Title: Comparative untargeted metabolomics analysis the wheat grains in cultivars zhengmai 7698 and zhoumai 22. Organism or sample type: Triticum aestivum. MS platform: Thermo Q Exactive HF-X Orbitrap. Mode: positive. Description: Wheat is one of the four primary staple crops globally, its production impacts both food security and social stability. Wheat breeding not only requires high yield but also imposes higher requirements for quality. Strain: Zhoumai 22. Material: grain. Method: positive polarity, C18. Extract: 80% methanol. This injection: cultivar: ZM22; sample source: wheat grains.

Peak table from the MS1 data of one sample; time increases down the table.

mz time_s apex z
503.2503 312 8.6e6 -
545.2609 312 6.9e6 1
375.1160 312 6.7e6 -
411.0901 312 6.2e6 -
137.0598 312 4.7e6 -
452.2240 312 4.2e6 -
189.0672 312 1.1e7 -
277.1662 312 9.0e6 -
475.1208 312 7.3e6 -
257.0900 312 6.8e6 -
336.1079 312 6.4e6 -
394.1645 312 6.0e6 -
220.0585 312 3.9e6 -
472.2181 312 3.8e6 -
710.2411 313 1.7e7 1
337.0895 313 1.4e7 1
213.1711 313 1.2e7 -
713.2763 313 7.0e6 1
249.0614 313 6.4e6 -
279.1706 313 6.1e6 -
727.2082 313 5.0e6 -
573.2528 313 4.4e6 -
851.3646 313 3.8e6 -
441.1006 314 2.9e7 1
623.2084 314 2.1e7 1
411.1264 314 1.4e7 1
628.1873 314 7.7e6 -
309.1422 314 7.4e6 -
519.1978 314 6.3e6 1
467.1892 314 6.0e6 -
158.0603 314 5.7e6 -
471.1111 314 4.8e6 -
287.1602 314 4.6e6 -
116.0624 314 4.6e6 -
589.1898 314 4.5e6 -
189.0687 314 2.5e7 -
151.0391 314 2.1e7 1
381.1158 314 1.5e7 1
235.1082 314 9.1e6 -
221.5579 314 7.9e6 -
289.0497 314 6.6e6 -
221.0926 314 6.5e6 -
653.2192 314 6.4e6 -
740.2511 314 6.3e6 -
116.0498 314 6.2e6 -
141.0571 314 5.4e6 -
563.2713 314 5.1e6 -
709.8116 314 4.8e6 2
621.2159 314 4.4e6 -
131.0731 314 4.4e6 -
558.1430 314 4.4e6 -
447.1335 314 4.0e6 -
128.0622 314 3.8e6 -
206.0948 315 2.2e7 -
351.2028 315 2.1e7 1
117.0702 315 2.0e7 1
443.2756 315 1.8e7 1
459.2704 315 1.2e7 1
538.1923 315 7.2e6 1
140.0495 315 6.3e6 -
218.0813 315 5.9e6 -
447.3072 315 5.6e6 -
1394.8412 315 5.3e6 1
221.5549 315 5.2e6 -
561.1940 315 5.2e6 -
203.0819 315 5.1e6 -
946.0794 315 4.8e6 -
221.1287 315 1.2e7 1
241.1049 315 1.1e7 -
551.2240 315 9.0e6 1
1162.5358 315 8.6e6 -
321.1924 315 8.0e6 -
157.0764 315 8.0e6 -
753.2720 315 7.5e6 1
725.2773 315 7.3e6 -
423.2493 315 6.8e6 1
691.2918 315 5.2e6 -
256.1910 315 5.2e6 -
601.2605 315 4.8e6 -
607.2869 315 4.7e6 -
1174.0424 315 4.6e6 -
457.2549 315 4.6e6 -
1394.6412 315 4.3e6 1
529.2399 316 1.8e7 1
695.2664 316 1.3e7 1
802.3288 316 9.4e6 1
188.0256 316 7.9e6 -
1395.0414 316 7.3e6 -
475.2526 316 6.9e6 -
1395.4406 316 6.5e6 -
603.1327 316 5.6e6 -
1173.8749 316 4.5e6 -
453.2712 316 4.3e6 -
509.1850 316 4.1e6 -
419.1527 316 1.8e7 1
543.1690 316 1.6e7 1
441.2600 316 1.3e7 1
425.1786 316 1.1e7 1
1162.7017 316 9.5e6 -
226.0690 316 8.9e6 -
427.1945 316 6.3e6 -
481.1321 316 5.8e6 -
927.4069 316 5.4e6 -
158.0822 316 5.3e6 -
761.2757 316 5.0e6 -
695.5569 316 5.0e6 2
609.1789 316 4.7e6 -
473.1423 316 4.5e6 -
926.7395 316 4.3e6 1
533.2608 316 4.1e6 1
301.1265 316 4.1e6 -
433.1495 316 3.8e6 -
454.2339 317 2.5e7 1
579.1688 317 1.5e7 1
342.2389 317 1.5e7 1
571.1639 317 1.2e7 1
295.1154 317 1.2e7 -
331.1002 317 1.1e7 -
484.2439 317 9.2e6 1
549.1582 317 8.8e6 1
555.2049 317 6.3e6 -
455.1527 317 5.7e6 -
695.3051 317 5.7e6 1
1163.0355 317 5.6e6 -
1395.2419 317 4.9e6 -
1163.2027 317 4.6e6 -
273.0848 317 4.6e6 -
204.0873 317 4.5e6 -
168.1245 317 4.5e6 -
238.1053 317 3.7e6 -
349.1837 318 9.9e6 -
231.1707 318 7.1e6 -
361.1108 318 6.8e6 -
402.1398 318 5.7e6 -
516.1985 318 4.7e6 -
557.1850 318 4.5e6 -
326.1214 318 4.4e6 -
150.0776 318 3.9e6 -
313.0920 318 3.8e6 -
533.1473 318 3.7e6 -
169.0501 318 1.1e7 -
1162.3690 318 6.5e6 2
167.0315 318 4.5e6 -
194.0816 319 1.2e7 -
206.0427 319 6.3e6 -
425.1059 319 6.0e6 -
483.1480 319 5.9e6 -
224.0922 319 4.6e6 -
529.1348 319 7.1e6 1
1151.2865 319 4.7e6 1
445.1136 319 4.7e6 -
591.1693 319 4.5e6 -
511.1794 319 4.2e6 -
595.1663 320 2.7e7 1
625.1768 320 2.5e7 1
437.1060 320 1.7e7 1
147.0442 320 1.4e7 -
617.1482 320 1.3e7 1
647.1590 320 1.1e7 1
479.1740 320 1.1e7 1
379.1006 320 8.6e6 1
527.1747 320 7.9e6 -
293.0999 320 6.3e6 -
277.1185 320 5.6e6 -
411.1632 320 5.6e6 -
388.1577 320 5.3e6 -
553.1902 320 4.8e6 -
234.0976 320 4.6e6 -
427.1030 320 4.5e6 -
283.1156 320 3.7e6 -
393.2102 321 9.5e6 -
256.0795 321 7.8e6 -
225.1100 321 7.6e6 -
463.2418 321 5.0e6 -
467.1167 321 4.3e6 -
222.0765 321 6.0e6 -
485.2392 321 4.1e6 -
771.2129 322 2.7e7 1
406.1113 322 1.5e7 1
219.0631 322 1.4e7 -
309.0971 322 1.3e7 1
613.1745 322 1.2e7 1
793.1946 322 1.2e7 1
324.1057 322 1.1e7 -
325.1625 322 1.0e7 -
376.2234 322 6.1e6 -
441.1393 322 6.1e6 -
277.1051 322 6.1e6 -
438.2393 322 5.1e6 -
279.0864 322 5.0e6 -
629.1692 322 4.8e6 -
415.2343 322 4.8e6 -
449.1080 322 4.8e6 -
371.2330 322 3.8e6 -
498.2603 322 2.9e7 1
425.2650 322 2.7e7 1
407.2544 322 1.8e7 1
249.0737 322 1.7e7 1
261.1448 322 1.4e7 -
227.0918 322 1.3e7 -
